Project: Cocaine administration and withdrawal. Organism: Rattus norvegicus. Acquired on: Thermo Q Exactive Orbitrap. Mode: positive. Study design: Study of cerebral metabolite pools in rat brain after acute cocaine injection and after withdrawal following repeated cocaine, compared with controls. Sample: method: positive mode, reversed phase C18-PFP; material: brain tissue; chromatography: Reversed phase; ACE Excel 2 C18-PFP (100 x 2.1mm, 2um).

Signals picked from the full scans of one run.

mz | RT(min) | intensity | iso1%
909.7 | 3.62 | 4.6e4 | -
823.6 | 3.62 | 4.2e4 | -
813.1 | 3.62 | 1.4e5 | -
682.6 | 3.62 | 9.0e4 | 29
985.0 | 3.62 | 5.3e4 | -
688.6 | 3.63 | 1.2e5 | -
892.5 | 3.63 | 6.9e4 | -
891.6 | 3.63 | 5.2e4 | -
778.8 | 3.63 | 5.1e4 | -
794.0 | 3.63 | 5.0e4 | 55
945.6 | 3.63 | 4.8e4 | 95
941.4 | 3.63 | 4.7e4 | -
790.8 | 3.63 | 4.2e4 | -
752.6 | 3.63 | 4.0e4 | -
932.9 | 3.64 | 5.0e4 | 69
212.2 | 3.64 | 4.6e4 | -
394.2 | 3.64 | 4.4e4 | -
817.5 | 3.64 | 4.3e4 | -
999.1 | 3.64 | 8.5e4 | -
352.3 | 3.65 | 1.3e5 | 23
815.6 | 3.65 | 5.0e4 | -
617.6 | 3.65 | 4.9e4 | -
911.2 | 3.65 | 4.7e4 | -
393.4 | 3.65 | 4.4e4 | -
982.0 | 3.65 | 4.3e4 | -
784.3 | 3.66 | 7.7e4 | 54
95.5 | 3.66 | 6.1e4 | -
540.5 | 3.66 | 4.2e4 | -
95.9 | 3.67 | 1.6e5 | -
773.0 | 3.67 | 1.2e5 | -
781.2 | 3.67 | 4.7e4 | -
851.5 | 3.67 | 4.6e4 | -
770.7 | 3.68 | 8.0e4 | -
689.5 | 3.68 | 7.3e4 | -
877.8 | 3.68 | 5.5e4 | -
773.5 | 3.68 | 5.3e4 | -
927.2 | 3.68 | 5.0e4 | -
701.6 | 3.68 | 4.0e4 | -
571.0 | 3.69 | 1.3e5 | 26
725.0 | 3.69 | 7.6e4 | -
855.8 | 3.69 | 7.3e4 | -
866.6 | 3.69 | 6.6e4 | -
856.2 | 3.69 | 4.4e4 | 46
913.2 | 3.69 | 1.2e5 | 46
966.3 | 3.69 | 7.1e4 | -
891.0 | 3.69 | 5.8e4 | -
220.2 | 3.69 | 5.0e4 | -
765.2 | 3.69 | 4.7e4 | -
673.9 | 3.69 | 4.7e4 | 59
330.3 | 3.70 | 7.7e4 | 32
897.3 | 3.70 | 6.8e4 | -
312.9 | 3.70 | 6.1e4 | -
690.3 | 3.70 | 5.2e4 | 39
802.0 | 3.70 | 4.1e4 | -
779.0 | 3.70 | 4.1e4 | -
965.1 | 3.70 | 4.0e4 | -
183.0 | 3.71 | 1.2e5 | -
172.1 | 3.71 | 1.2e5 | -
298.0 | 3.71 | 1.2e5 | -
490.0 | 3.71 | 1.2e5 | 36
429.8 | 3.71 | 9.7e4 | 39
407.1 | 3.71 | 9.5e4 | 35
168.1 | 3.71 | 9.5e4 | -
416.1 | 3.71 | 6.9e4 | -
359.2 | 3.71 | 6.6e4 | -
409.1 | 3.71 | 5.9e4 | 42
727.6 | 3.71 | 5.6e4 | -
312.2 | 3.71 | 4.8e4 | -
363.2 | 3.71 | 4.6e4 | -
725.5 | 3.71 | 4.4e4 | -
829.2 | 3.71 | 4.3e4 | -
953.1 | 3.71 | 4.2e4 | -
945.1 | 3.71 | 4.1e4 | -
633.0 | 3.71 | 1.6e5 | -
998.3 | 3.71 | 1.3e5 | 100
941.1 | 3.71 | 9.5e4 | -
806.1 | 3.71 | 5.2e4 | -
406.2 | 3.71 | 4.5e4 | -
851.9 | 3.71 | 4.3e4 | -
943.7 | 3.71 | 4.2e4 | 76
979.0 | 3.71 | 3.9e4 | -
933.4 | 3.72 | 1.5e5 | -
990.4 | 3.72 | 1.0e5 | 58
361.2 | 3.72 | 8.9e4 | -
415.0 | 3.72 | 7.6e4 | -
731.3 | 3.72 | 4.7e4 | -
562.4 | 3.72 | 4.5e4 | -
345.2 | 3.72 | 4.2e4 | -
858.2 | 3.73 | 1.3e5 | -
378.1 | 3.73 | 1.3e5 | 40
852.6 | 3.73 | 1.3e5 | 50
863.8 | 3.73 | 1.2e5 | 42
377.1 | 3.73 | 1.1e5 | -
376.1 | 3.73 | 6.5e4 | -
360.2 | 3.73 | 5.8e4 | -
865.7 | 3.73 | 5.0e4 | -
853.2 | 3.73 | 1.3e5 | -
882.0 | 3.73 | 9.3e4 | -
858.6 | 3.73 | 8.6e4 | -
935.3 | 3.73 | 6.8e4 | -
